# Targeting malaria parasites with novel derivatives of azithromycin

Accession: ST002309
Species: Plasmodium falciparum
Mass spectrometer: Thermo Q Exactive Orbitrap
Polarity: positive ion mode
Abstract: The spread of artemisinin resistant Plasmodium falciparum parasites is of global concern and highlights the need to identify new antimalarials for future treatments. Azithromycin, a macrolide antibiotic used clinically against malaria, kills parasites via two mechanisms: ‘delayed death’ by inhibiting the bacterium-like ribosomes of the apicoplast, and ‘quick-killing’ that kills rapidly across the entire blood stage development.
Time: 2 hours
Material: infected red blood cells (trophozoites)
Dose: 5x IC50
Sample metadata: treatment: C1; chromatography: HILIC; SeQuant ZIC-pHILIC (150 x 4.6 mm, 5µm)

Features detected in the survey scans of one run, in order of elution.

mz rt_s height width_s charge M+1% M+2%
453.239 908 3.0e4 5 - - -
325.043 909 4.9e4 9 - - -
455.254 909 4.8e4 13 - - -
688.414 909 4.5e4 10 - - -
354.026 909 4.2e4 7 - - -
294.207 909 2.9e4 13 - - -
456.201 910 1.6e5 16 1 20 -
122.586 910 1.0e5 12 - - -
87.055 910 9.0e4 14 - - -
287.096 910 6.2e4 10 - - -
658.741 910 6.0e4 12 - - -
146.980 910 5.1e4 11 - - -
157.170 911 5.8e4 5 - - -
162.929 911 5.6e4 26 - - -
316.161 911 4.0e4 9 - - -
192.999 912 1.3e5 14 - - -
340.338 912 5.8e4 5 2 45 -
212.134 912 5.6e4 14 - - -
285.241 912 5.5e4 18 - - -
227.219 912 4.2e4 8 - - -
453.464 912 3.8e4 5 - - -
211.084 912 3.6e4 14 - - -
217.017 912 2.9e4 10 - - -
340.095 912 2.7e4 31 - - -
344.149 912 2.6e4 11 - - -
282.989 912 2.4e4 9 - - -
212.015 912 2.4e4 22 - - -
199.007 913 5.4e4 11 - - -
309.078 913 5.0e4 8 - - -
418.205 913 3.2e4 9 - - -
288.156 914 1.1e5 23 - - -
214.981 914 5.1e4 10 - - -
332.258 914 4.1e4 8 - - -
331.060 914 3.8e4 9 - - -
757.201 915 5.1e4 5 - - -
211.000 915 4.6e4 11 - - -
208.973 915 3.9e4 8 - - -
298.964 915 2.8e4 10 - - -
625.115 916 3.8e4 6 - - -
682.519 916 3.3e4 16 - - -
219.098 917 7.7e4 14 - - -
202.922 917 3.5e4 18 - - -
652.051 917 3.3e4 12 - - -
212.034 917 3.1e4 8 - - -
132.077 917 2.7e4 22 - - -
227.156 917 2.5e4 9 - - -
646.044 917 2.5e4 11 - - -
608.088 918 9.8e4 14 1 13 -
184.920 918 6.2e4 23 - - -
453.292 918 3.7e4 5 - - -
212.068 918 3.6e4 26 - - -
300.084 919 6.6e4 14 - - -
218.895 919 5.6e4 25 - - -
630.070 919 4.8e4 15 - - -
351.751 919 4.3e4 4 - - -
146.081 919 3.4e4 6 - - -
616.178 919 2.5e4 12 - - -
168.946 920 3.3e4 15 - - -
136.590 920 3.2e4 18 - - -
276.167 921 1.4e5 17 - - -
698.545 921 4.9e4 8 - - -
307.017 921 4.4e4 4 - - -
404.706 921 3.5e4 21 - - -
284.867 921 2.9e4 15 - - -
285.035 922 1.0e5 11 - - -
96.957 922 2.5e4 12 - - -
212.175 922 2.4e4 23 - - -
317.170 922 2.4e4 13 - - -
340.423 922 2.3e4 12 - - -
301.008 923 4.8e4 9 - - -
212.062 923 4.7e4 9 - - -
227.140 923 4.1e4 10 - - -
701.494 923 3.5e4 6 - - -
171.101 923 3.4e4 14 - - -
175.119 923 3.1e4 6 - - -
272.172 924 9.8e4 30 - - -
322.990 924 4.9e4 12 - - -
371.036 924 2.8e4 9 - - -
341.193 925 6.4e4 20 - - -
658.655 925 6.2e4 9 - - -
381.079 925 3.9e4 32 - - -
250.892 925 3.0e4 10 - - -
248.160 926 1.4e5 14 1 15 -
276.119 926 6.3e4 13 - - -
160.097 926 2.8e4 13 - - -
251.164 927 4.1e4 12 - - -
688.640 927 4.1e4 10 - - -
277.180 927 2.8e4 18 - - -
145.097 927 2.3e4 26 - - -
349.055 928 8.9e4 12 - - -
453.293 928 4.6e4 17 - - -
688.550 928 4.5e4 13 - - -
97.991 929 5.9e4 34 - - -
227.129 929 4.5e4 6 - - -
231.051 929 3.5e4 6 - - -
139.018 929 3.4e4 15 - - -
200.894 930 8.1e4 31 - - -
132.102 930 3.1e4 42 - - -
219.027 930 3.1e4 18 - - -
442.185 931 5.4e4 14 - - -
